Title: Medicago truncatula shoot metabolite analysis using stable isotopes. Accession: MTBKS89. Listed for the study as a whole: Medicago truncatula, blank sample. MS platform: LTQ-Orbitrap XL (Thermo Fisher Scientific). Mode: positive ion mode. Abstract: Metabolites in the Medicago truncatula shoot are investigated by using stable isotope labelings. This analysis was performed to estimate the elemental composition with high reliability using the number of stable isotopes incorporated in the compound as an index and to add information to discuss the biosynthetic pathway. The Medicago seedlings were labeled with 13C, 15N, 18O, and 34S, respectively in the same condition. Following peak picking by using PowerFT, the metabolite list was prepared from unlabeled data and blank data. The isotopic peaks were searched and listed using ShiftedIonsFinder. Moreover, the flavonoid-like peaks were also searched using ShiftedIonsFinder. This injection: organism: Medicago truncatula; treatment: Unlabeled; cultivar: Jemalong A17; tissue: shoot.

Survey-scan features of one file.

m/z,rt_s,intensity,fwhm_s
790.382,2218,9.9e4,8
1084.607,2227,1.5e5,14
1098.623,2229,2.4e5,13
974.607,2236,1.0e5,14
549.081,2245,1.1e5,12
1177.542,2252,3.5e5,16
374.291,2252,2.9e5,493
392.265,2252,2.9e5,14
498.365,2252,1.7e5,26
133.402,2252,1.3e5,14
722.434,2255,4.4e5,9
432.239,2264,3.8e5,14
304.300,2264,1.2e5,12
405.323,2276,1.8e5,339
599.411,2282,3.7e5,18
923.501,2285,5.6e5,11
968.560,2285,4.4e5,16
410.276,2285,1.4e5,20
945.484,2285,1.2e5,14
364.322,2287,1.7e5,11
330.337,2292,2.4e5,11
615.406,2292,9.8e4,16
498.260,2296,1.2e5,13
412.234,2325,5.1e5,13
281.296,2325,1.8e5,11
464.286,2325,1.7e5,67
476.278,2336,5.9e5,13
422.330,2342,1.1e5,360
599.411,2349,1.2e5,24
600.360,2358,4.1e5,11
468.385,2360,1.8e5,9
572.329,2360,9.7e4,11
300.254,2362,1.1e5,13
554.318,2373,1.6e5,31
315.087,2391,2.8e5,13
448.291,2391,1.1e5,264
480.281,2400,2.9e5,17
520.268,2404,1.2e5,17
468.318,2408,2.3e5,22
538.323,2410,1.1e5,101
372.348,2419,2.1e5,11
358.296,2432,1.4e5,279
406.244,2434,2.0e5,14
332.332,2436,1.1e5,10
343.267,2440,5.0e5,47
406.335,2440,3.2e5,232
383.259,2440,2.5e5,45
881.596,2440,1.0e5,594
540.307,2444,1.0e5,14
500.276,2448,1.6e5,12
653.460,2452,2.6e5,22
590.391,2452,2.6e5,20
497.312,2472,2.8e5,10
532.349,2472,2.2e5,10
537.304,2472,2.2e5,10
353.269,2474,1.1e5,10
390.249,2476,1.1e5,24
195.088,2482,1.1e5,718
880.593,2484,1.9e5,597
314.342,2486,2.0e5,10
360.311,2488,1.3e5,478
420.260,2492,1.5e5,18
440.411,2492,1.2e5,12
374.364,2498,4.0e5,11
369.385,2502,2.6e5,11
309.327,2506,1.1e5,10
532.349,2508,1.3e5,14
537.304,2508,1.2e5,12
353.269,2508,1.0e5,10
560.380,2510,4.4e5,12
356.280,2512,1.3e5,24
223.064,2518,1.9e5,14
297.083,2518,1.7e5,12
526.360,2522,1.1e5,25
540.281,2526,1.4e5,12
170.097,2530,1.4e5,14
181.123,2534,1.5e5,14
406.244,2538,1.3e5,16
341.251,2544,4.1e5,195
440.229,2544,3.2e5,11
381.244,2546,5.5e5,139
718.540,2551,1.4e5,590
281.157,2594,1.5e5,11
400.379,2596,3.1e5,11
876.533,2615,1.4e5,13
312.363,2617,1.3e5,11
876.533,2637,1.2e5,17
476.276,2649,1.0e5,15
200.201,2662,4.4e5,11
468.442,2664,2.5e5,11
480.309,2664,1.3e5,15
743.543,2666,1.2e5,838
835.535,2673,1.3e5,362
312.230,2673,9.7e4,11
761.581,2677,1.4e5,472
742.540,2678,2.5e5,884
575.504,2678,1.3e5,388
762.465,2678,9.9e4,24
785.591,2680,2.8e5,498
784.588,2688,5.2e5,535
780.554,2688,3.2e5,734
342.301,2688,2.2e5,30
718.529,2688,1.4e5,336
345.283,2688,1.0e5,530
312.230,2693,1.8e5,11
267.172,2693,1.6e5,11
279.127,2695,9.9e4,18
391.264,2697,1.2e5,11
711.497,2708,1.6e5,445
969.543,2712,1.8e5,15
784.572,2712,1.5e5,481
790.561,2714,2.0e5,563
568.458,2721,1.4e5,11
480.310,2732,1.2e5,17
512.417,2732,1.0e5,11
717.527,2736,6.4e5,360
235.170,2736,1.3e5,11
760.577,2738,2.7e5,548
814.634,2738,1.1e5,473
468.391,2741,1.1e5,13
673.482,2747,1.6e5,423
613.484,2749,1.8e5,46
424.364,2749,1.3e5,11
983.652,2749,1.2e5,46
959.572,2754,1.2e5,46
738.506,2756,1.4e5,448
697.482,2764,2.5e5,453
389.113,2779,1.7e5,11
843.488,2779,1.4e5,19
698.485,2780,1.1e5,468
520.341,2782,6.5e5,26
804.553,2782,1.4e5,542
329.288,2790,9.7e4,461
550.281,2792,2.2e5,9
774.371,2797,1.1e5,13
751.295,2797,9.8e4,11
757.527,2824,1.3e5,37
960.575,2826,5.7e5,41
775.537,2828,3.3e5,39
937.590,2830,1.2e5,37
961.579,2832,2.0e5,41
475.343,2838,1.4e5,14
279.160,2848,2.0e5,14
305.172,2848,1.2e5,18
457.332,2874,3.3e5,12
502.390,2874,3.0e5,14
774.371,2876,1.5e5,12
751.295,2876,1.3e5,12
609.341,2880,2.0e5,10
632.417,2882,2.6e5,10
479.314,2890,1.9e5,12
654.350,2896,2.1e5,12
714.480,2900,6.8e5,29
686.449,2900,3.2e5,27
482.312,2900,1.3e5,37
691.404,2902,6.1e5,27
651.412,2902,1.3e5,27
633.401,2902,1.2e5,27
226.159,2908,2.1e5,10
342.301,2910,1.1e5,17
674.319,2914,3.4e5,14
459.348,2917,1.7e5,12
660.425,2925,2.4e5,22
854.549,2925,1.2e5,14
831.473,2925,1.1e5,14
826.518,2925,9.6e4,16
827.493,2931,1.9e5,12
850.569,2931,1.4e5,12
284.295,2933,3.4e5,29
391.285,2933,2.0e5,47
466.317,2935,1.1e5,14
328.275,2951,1.6e5,464
310.311,2962,3.7e5,28
489.228,2967,1.5e5,10
518.385,2967,1.3e5,14
409.275,2969,4.4e5,12
527.184,2969,2.2e5,8
511.210,2969,1.1e5,10
133.061,2969,1.0e5,10
560.388,2982,1.5e5,48
825.478,2984,2.3e5,16
848.554,2984,1.8e5,14
674.319,2992,4.1e5,14
337.144,2992,1.5e5,14
463.132,2992,1.5e5,10
651.243,2992,1.4e5,12
615.406,2998,1.1e5,27
617.421,3002,1.4e5,29
639.403,3004,1.1e5,27
599.411,3006,1.7e5,33
719.464,3010,1.1e5,266
730.246,3012,2.2e5,27
520.401,3012,1.0e5,12
492.406,3018,1.4e5,18
462.443,3026,2.3e5,37
986.607,3026,2.1e5,20
1014.638,3026,2.0e5,18
991.562,3026,2.0e5,18
728.524,3026,1.2e5,495
441.337,3033,4.9e5,22
